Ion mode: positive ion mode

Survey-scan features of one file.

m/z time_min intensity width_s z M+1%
564.518 14.70 3.4e1 5 - -
466.442 14.71 3.9e1 6 - -
484.493 14.71 3.3e1 5 - -
659.275 14.71 2.5e1 4 - -
144.974 14.71 1.9e1 4 - -
518.488 14.72 3.6e1 4 - -
576.549 14.73 5.2e1 4 - -
574.541 14.73 3.7e1 5 - -
478.449 14.74 3.0e1 4 - -
101.072 14.75 5.7e1 9 - -
112.515 14.75 3.7e1 9 - -
649.624 14.76 2.3e1 4 - -
145.959 14.77 3.3e1 4 - -
113.963 14.77 1.0e1 4 - -
520.478 14.78 6.1e1 3 - -
110.017 14.78 5.0e1 4 - -
526.521 14.78 4.8e1 5 - -
495.466 14.78 3.0e1 5 - -
115.964 14.79 1.2e1 8 - -
550.531 14.80 5.7e1 6 - -
648.652 14.80 3.8e1 5 - -
530.491 14.80 3.2e1 5 - -
144.984 14.81 3.7e1 7 - -
112.523 14.81 5.9e1 5 - -
566.563 14.82 6.3e1 5 - -
536.515 14.82 6.2e1 4 - -
579.574 14.82 3.0e1 4 - -
624.630 14.84 4.4e1 4 - -
661.610 14.84 1.6e1 3 - -
608.606 14.85 4.7e1 5 - -
224.997 14.85 3.8e1 9 - -
607.594 14.86 2.6e1 6 - -
668.647 14.86 1.7e1 4 - -
534.510 14.87 8.0e1 7 - -
592.583 14.87 7.6e1 7 - -
694.703 14.87 1.4e1 5 - -
589.607 14.87 1.4e1 5 - -
756.558 14.88 1.5e1 5 - -
102.089 14.88 1.3e1 6 - -
658.653 14.89 2.5e1 6 - -
505.459 14.89 1.9e1 6 - -
621.635 14.91 3.4e1 6 - -
702.702 14.91 2.4e1 4 - -
154.963 14.91 2.0e1 5 - -
578.564 14.92 7.8e1 3 - -
101.505 14.92 2.2e1 3 - -
224.988 14.92 3.4e1 4 - -
644.590 14.92 2.6e1 7 - -
509.480 14.93 4.2e1 7 - -
142.994 14.93 3.3e1 3 - -
256.914 14.93 2.9e1 4 - -
496.484 14.94 7.4e1 9 - -
666.635 14.94 2.4e1 4 - -
113.969 14.94 2.1e1 4 - -
110.020 14.95 8.3e1 18 - -
101.012 14.95 1.9e1 7 - -
145.969 14.96 3.5e1 5 - -
690.702 14.96 2.7e1 6 - -
241.889 14.97 4.8e1 5 - -
648.636 14.97 4.7e1 6 - -
544.494 14.97 4.6e1 6 - -
712.704 14.97 2.0e1 4 - -
580.576 14.98 8.2e1 6 - -
547.461 14.98 1.8e1 3 - -
549.526 14.99 4.4e1 7 - -
514.510 14.99 3.3e1 4 - -
633.600 14.99 2.8e1 6 - -
110.519 14.99 1.5e1 6 - -
560.517 15.00 7.8e1 2 - -
577.543 15.01 3.4e1 5 - -
101.008 15.01 2.6e1 7 - -
566.566 15.02 9.0e1 4 - -
538.533 15.02 8.5e1 9 - -
636.638 15.02 6.0e1 4 - -
510.507 15.03 8.6e1 2 - -
604.592 15.03 7.2e1 4 - -
608.614 15.03 6.3e1 3 - -
658.639 15.03 4.5e1 5 - -
530.514 15.03 2.4e1 4 - -
101.075 15.04 7.9e1 10 - -
575.569 15.04 3.7e1 5 - -
642.603 15.04 3.6e1 9 - -
637.650 15.04 2.8e1 4 - -
534.501 15.05 8.8e1 4 - -
553.557 15.05 4.1e1 5 - -
114.020 15.05 3.2e1 8 - -
113.518 15.05 1.8e1 5 - -
546.500 15.06 6.9e1 5 - -
101.509 15.06 3.7e1 18 - -
782.648 15.06 2.1e1 4 - -
654.684 15.06 2.0e1 4 - -
596.608 15.07 6.2e1 3 - -
158.966 15.07 3.9e1 3 - -
286.906 15.07 3.5e1 5 - -
637.659 15.07 2.5e1 5 - -
590.565 15.08 7.8e1 5 - -
591.583 15.08 3.7e1 3 - -
539.575 15.09 4.6e1 8 - -
413.303 15.09 3.7e1 5 - -
610.634 15.09 5.8e1 7 - -
